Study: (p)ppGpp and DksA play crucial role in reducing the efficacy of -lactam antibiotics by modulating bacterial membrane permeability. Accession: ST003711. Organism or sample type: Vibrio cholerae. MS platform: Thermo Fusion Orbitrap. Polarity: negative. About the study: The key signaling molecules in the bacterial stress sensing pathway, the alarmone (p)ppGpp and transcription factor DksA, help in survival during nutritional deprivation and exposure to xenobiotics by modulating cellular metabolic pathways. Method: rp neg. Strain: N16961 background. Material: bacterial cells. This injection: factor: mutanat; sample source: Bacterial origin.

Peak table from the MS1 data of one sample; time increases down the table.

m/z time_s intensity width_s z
144.923 30 3.9e4 11 -
197.902 30 3.8e4 9 -
158.978 31 3.5e6 7 1
130.983 31 6.0e5 7 -
174.956 31 4.4e5 7 1
159.979 31 4.3e5 7 -
175.969 31 3.4e5 5 -
275.906 31 1.8e5 5 -
148.950 31 1.4e5 7 -
192.959 31 1.0e5 5 -
304.909 31 9.3e4 5 -
115.921 31 9.1e4 9 -
114.989 31 6.5e4 7 -
150.947 31 5.2e4 5 -
100.933 31 4.1e4 7 -
191.946 31 4.1e4 18 -
226.966 33 1.4e6 7 -
294.954 33 8.5e5 5 -
228.964 33 1.9e5 11 -
242.944 33 1.3e5 5 -
371.901 33 6.1e4 7 -
394.891 33 4.4e4 9 -
112.985 35 9.6e6 7 -
164.957 35 2.6e5 5 -
216.937 35 5.3e4 9 -
102.957 37 3.3e6 5 -
104.954 37 1.1e6 5 -
238.932 37 3.4e5 5 -
170.944 37 2.1e5 7 -
140.918 37 4.4e4 9 -
92.928 39 1.4e7 9 -
94.925 39 8.9e6 7 -
96.922 39 1.4e6 7 -
336.788 39 7.6e5 5 -
338.785 39 4.7e5 5 -
284.775 39 2.2e5 5 -
286.772 39 1.6e5 5 -
226.816 39 6.7e4 5 -
138.921 39 6.0e4 11 -
268.801 40 5.5e6 7 -
270.798 40 3.5e6 7 -
266.804 40 3.5e6 7 -
150.887 40 2.6e6 7 -
152.884 40 2.6e6 7 -
210.842 40 2.3e6 7 -
208.845 40 1.7e6 7 -
326.760 40 1.6e6 7 -
328.757 40 1.2e6 7 -
212.839 40 1.1e6 7 -
272.795 40 1.1e6 7 -
502.633 40 1.0e6 5 -
154.881 40 8.8e5 7 -
324.763 40 8.4e5 7 -
384.718 40 7.5e5 7 -
386.715 40 7.1e5 7 -
330.754 40 5.5e5 7 -
388.712 40 3.8e5 7 -
214.836 40 2.5e5 7 -
274.792 40 1.8e5 7 -
108.902 40 1.3e5 7 -
282.778 40 1.3e5 5 -
156.878 40 1.0e5 7 -
110.899 40 9.9e4 7 -
388.760 40 6.3e4 7 -
390.757 40 4.1e4 7 -
80.975 42 2.7e6 9 1
134.895 42 1.0e6 5 -
283.945 42 7.5e5 5 -
160.842 42 5.0e5 12 -
162.839 42 4.8e5 18 1
136.892 42 3.3e5 5 -
153.868 42 2.4e5 7 -
212.887 42 2.3e5 9 -
155.866 42 1.6e5 5 -
214.884 42 1.4e5 9 -
214.049 42 1.3e5 5 -
135.895 42 1.2e5 5 -
272.843 42 1.1e5 9 -
270.846 42 1.1e5 9 -
330.801 42 8.5e4 9 -
328.804 42 7.0e4 9 -
332.798 42 4.1e4 9 -
386.763 42 4.0e4 9 -
146.046 44 1.2e7 7 1
197.808 44 7.3e6 11 -
195.811 44 5.7e6 11 -
199.805 44 3.5e6 11 1
204.005 44 2.7e6 7 -
225.987 44 1.4e6 5 -
128.035 44 8.9e5 7 -
206.002 44 8.9e5 7 -
215.033 44 7.1e5 7 -
96.969 44 5.9e5 18 -
154.928 44 4.2e5 9 -
245.043 44 4.0e5 7 -
193.816 44 3.2e5 11 -
229.012 44 2.4e5 7 -
132.946 44 2.1e5 7 -
259.023 44 2.1e5 7 -
171.006 44 1.8e5 7 -
198.808 44 1.5e5 12 -
156.925 44 1.3e5 9 -
196.811 44 1.1e5 12 -
300.049 44 8.9e4 5 -
134.943 44 7.5e4 7 -
270.911 44 6.8e4 5 -
203.799 44 6.3e4 11 -
162.842 44 4.9e4 7 -
316.981 44 4.4e4 11 -
237.062 46 1.7e5 7 -
213.017 46 1.4e5 5 -
184.986 46 1.1e5 18 -
402.011 46 9.9e4 7 -
78.959 46 8.9e4 12 -
565.048 46 7.7e4 12 -
185.022 46 6.8e4 5 -
179.056 46 5.5e4 7 -
606.075 47 5.0e5 12 -
256.060 47 3.9e5 7 1
233.078 47 2.9e5 7 -
177.040 47 2.6e5 7 -
173.057 47 1.4e5 5 -
493.003 47 8.7e4 11 -
495.000 47 8.4e4 9 -
168.991 47 5.7e4 7 -
377.086 49 8.8e6 7 1
387.115 49 4.5e6 7 1
341.109 49 1.2e6 7 1
435.044 49 6.5e5 7 1
558.065 49 4.5e5 7 1
322.045 49 4.3e5 7 1
439.086 49 3.2e5 7 -
426.022 49 3.1e5 11 1
445.073 49 3.0e5 5 1
404.105 49 1.7e5 7 1
199.001 49 1.0e5 7 -
166.975 49 9.0e4 11 -
105.019 49 8.8e4 7 -
459.045 49 8.0e4 5 -
465.974 49 7.4e4 7 -
618.086 49 6.9e4 7 1
460.205 49 6.8e4 7 1
501.951 49 5.7e4 5 -
439.039 49 5.6e4 9 -
497.045 49 4.6e4 9 -
467.971 49 4.5e4 7 -
266.088 49 4.3e4 7 -
503.032 49 4.0e4 7 -
323.029 51 7.9e5 18 1
87.009 51 1.8e5 16 1
455.102 51 1.5e5 7 1
429.997 51 4.9e4 7 -
380.987 51 3.8e4 9 -
257.879 53 7.6e4 9 -
155.010 53 7.0e4 7 -
604.070 53 6.6e4 11 1
259.876 53 5.9e4 7 -
133.014 54 1.7e6 11 1
190.973 54 1.6e5 9 -
115.004 54 1.5e5 11 -
96.960 54 8.1e4 9 -
221.903 54 6.3e4 14 -
197.902 54 6.1e4 7 -
218.817 54 5.7e4 11 -
220.814 54 5.5e4 9 -
192.970 54 5.0e4 9 -
338.989 56 5.3e4 78 -
203.082 58 6.6e4 19 1
135.902 58 4.2e4 48 -
145.014 60 6.5e5 14 1
207.837 60 5.2e5 27 1
225.897 60 1.2e5 74 1
163.847 60 7.8e4 27 -
197.902 60 5.5e4 67 -
202.973 60 3.7e4 12 -
205.840 62 5.2e5 27 -
101.024 62 2.2e5 14 1
215.869 62 1.4e5 30 -
161.850 62 7.9e4 25 -
125.873 62 6.1e4 35 -
275.089 62 4.2e4 23 -
127.870 62 3.9e4 34 -
112.985 63 9.8e5 12 1
217.866 63 8.5e4 30 -
460.205 63 8.4e4 9 -
146.938 63 3.8e4 14 -
257.819 65 2.1e5 67 -
119.947 65 5.4e4 51 -
166.996 65 4.2e4 14 -
187.109 67 7.0e4 11 -
117.929 67 5.1e4 27 -
347.040 69 1.1e6 21 1
134.047 69 6.0e4 19 -
369.022 69 5.9e4 21 1
346.056 70 1.7e6 14 1
362.051 70 6.7e5 23 1
414.043 70 9.9e4 14 1
404.015 70 3.9e4 12 -
150.042 72 2.3e5 7 1
247.094 72 1.0e5 14 -
111.020 74 5.3e5 9 1
267.072 74 6.6e4 11 -
89.024 76 6.6e5 9 1
174.041 76 3.5e5 12 1
213.889 76 8.0e4 7 1
157.012 76 7.3e4 7 -
259.816 76 7.0e4 66 -
233.947 76 4.6e4 7 -
306.077 77 8.5e5 12 1
215.067 77 5.7e4 14 1
249.055 77 4.7e4 11 -
255.822 79 2.1e5 67 -
148.044 79 4.6e4 9 -
328.059 81 8.6e4 12 1
137.035 81 7.1e4 11 -
363.035 83 6.5e4 25 -
267.039 83 4.8e4 7 -
122.025 85 1.3e6 9 1
147.030 85 2.9e5 11 1
190.012 85 2.3e5 9 -
282.866 85 1.2e5 9 1
207.002 85 1.2e5 9 1
342.878 85 8.3e4 9 -
292.895 85 6.7e4 9 -
129.019 85 6.3e4 12 -
344.875 85 6.2e4 9 -
312.953 85 5.4e4 9 -
286.861 85 3.9e4 7 -
294.892 85 3.9e4 9 -
678.096 88 1.3e5 32 -
289.937 88 6.5e4 16 -
189.858 88 6.4e4 65 -
146.923 88 3.8e4 73 -
117.929 90 5.1e4 34 -
192.929 90 4.5e4 74 -
116.928 92 4.4e5 189 -
207.931 92 2.6e5 71 -
146.938 92 6.2e4 32 -
243.899 93 6.7e4 16 -
191.020 95 4.8e5 14 1
187.861 95 9.8e4 65 -
96.960 95 8.8e4 165 -
219.845 95 7.6e4 67 -
267.072 95 6.3e4 11 -
221.843 95 5.3e4 65 -
235.926 97 5.1e5 71 -
145.931 97 1.6e5 71 -
265.851 97 6.0e4 65 -
231.932 99 9.4e4 76 1
190.928 99 8.2e4 74 -
93.008 100 4.2e4 62 -
267.848 100 4.1e4 65 -
135.031 104 1.3e6 9 1
203.019 104 6.9e4 9 1
128.035 106 5.0e5 12 1
252.916 106 4.5e4 62 -
196.023 106 3.9e4 14 -
239.903 108 7.2e4 62 -
285.909 108 5.9e4 62 -
160.061 111 6.0e4 11 -
115.004 113 4.5e5 11 1
182.991 113 5.9e4 11 -
71.014 113 3.9e4 11 -
158.978 115 4.0e4 57 -
117.928 116 4.6e4 25 -
174.956 118 1.3e5 65 1
93.008 120 4.6e4 25 -
178.978 122 1.2e5 69 -
206.973 122 9.0e4 69 -
256.955 122 4.6e4 42 -
246.017 123 3.8e5 9 1
330.061 123 1.0e5 14 1
129.976 123 8.9e4 53 -
119.947 123 4.0e4 12 -
117.019 131 1.3e7 9 1
73.029 131 1.1e6 9 1
257.028 131 9.0e5 9 1
277.861 131 3.9e5 9 1
287.958 131 3.0e5 9 1
201.997 131 2.7e5 12 1
99.009 131 2.6e5 9 1
241.884 131 2.4e5 11 1
281.855 131 1.3e5 11 1
279.010 131 1.2e5 9 1
259.004 131 6.9e4 9 -
427.966 131 6.2e4 7 -
216.944 131 6.1e4 11 -
449.948 131 5.9e4 9 -
397.037 131 4.4e4 9 -
233.947 131 4.3e4 12 -
300.992 131 4.3e4 9 -
288.966 131 3.8e4 9 -
185.007 132 2.4e5 12 1
261.942 132 2.2e5 12 1
174.978 132 7.1e4 12 -
311.924 132 4.3e4 12 -
257.948 132 4.3e4 11 1
117.035 132 4.1e4 9 -
200.972 132 4.0e4 12 -
206.989 134 8.4e4 12 1
162.839 138 5.2e4 76 -
93.008 138 4.3e4 9 -
214.880 138 4.1e4 16 -
205.840 139 9.7e4 11 -
207.837 139 8.4e4 11 -
239.903 139 7.1e4 101 -
243.899 139 6.0e4 11 -
225.897 139 5.8e4 87 -
217.866 139 5.4e4 97 -
221.843 139 4.2e4 99 -
252.916 139 4.0e4 99 -
146.938 141 5.0e4 55 -
117.929 141 4.2e4 163 -
267.848 141 3.7e4 97 -
248.054 145 7.3e4 11 1
180.067 145 5.2e4 11 1
256.955 145 5.1e4 259 -
119.947 145 3.8e4 21 -
206.973 146 9.4e4 225 -
243.062 148 1.4e6 12 1
289.068 148 1.1e6 12 1
306.058 148 9.4e5 11 1
279.039 148 4.0e5 11 1
311.050 148 1.2e5 12 1
387.985 150 5.7e4 12 1
111.020 150 5.0e4 53 -
367.927 150 4.2e4 12 -
215.869 155 7.8e4 97 -
219.845 155 6.7e4 99 -
178.978 159 1.2e5 103 -
275.010 164 5.9e4 9 -
119.947 164 4.9e4 12 -
117.019 169 4.1e4 16 -
75.009 173 2.3e5 179 -
133.050 177 3.4e5 9 1
257.078 177 2.4e5 14 1
243.899 177 4.3e4 65 -
93.008 178 4.8e4 41 -
611.145 184 1.6e5 25 1
96.969 184 5.2e4 27 -
246.062 184 4.7e4 12 -
285.909 200 5.2e4 101 -
119.947 200 4.3e4 18 -
87.009 201 8.4e4 235 -
146.938 207 5.4e4 25 -
213.004 207 4.2e4 12 -
190.928 208 7.8e4 103 1
160.842 210 5.0e4 9 -
265.851 212 5.6e4 99 -
282.085 214 2.3e5 7 1
248.961 217 4.2e4 96 -
96.969 219 4.8e4 197 -
378.098 223 2.5e5 9 1
162.839 223 5.4e4 27 -
225.897 223 4.8e4 14 -
117.019 223 3.9e4 69 -
115.040 226 2.4e5 9 1
145.051 226 9.8e4 7 -
464.098 226 7.4e4 16 1
189.858 226 5.4e4 42 -
259.130 226 5.0e4 7 -
129.976 228 1.3e5 99 -
160.842 228 6.3e4 25 -
96.960 228 5.5e4 28 -
535.618 228 5.0e4 11 2
524.627 230 6.3e5 12 2
551.082 230 4.1e4 12 2
134.047 230 4.1e4 58 -
312.095 231 2.1e5 5 -
329.085 231 5.7e4 5 -
245.114 233 1.8e5 5 -
147.066 233 1.3e5 7 -
267.074 235 1.1e7 7 1
330.069 235 6.9e5 7 1
335.061 235 6.4e5 7 1
303.050 235 3.6e5 7 1
268.071 235 1.5e5 5 -
411.996 235 1.3e5 5 -
352.051 235 9.6e4 9 -
403.049 235 8.0e4 9 -
325.032 235 5.7e4 7 -
135.031 235 4.3e4 7 -
282.085 237 4.4e6 7 1
438.584 237 1.0e6 16 2
550.165 237 4.3e5 7 -
350.072 237 3.5e5 7 1
328.090 237 3.0e5 7 -
345.080 237 2.5e5 5 -
318.061 237 1.9e5 5 1
596.171 237 1.2e5 7 -
283.082 237 6.2e4 7 -
427.007 237 5.1e4 5 -
878.176 238 5.6e4 14 1
418.059 238 5.2e4 7 -
367.062 238 4.9e4 7 -
603.661 242 1.2e5 14 2
373.100 244 1.5e5 7 -
257.819 244 8.5e4 27 -
478.114 244 5.1e4 12 1
215.869 244 4.5e4 23 -
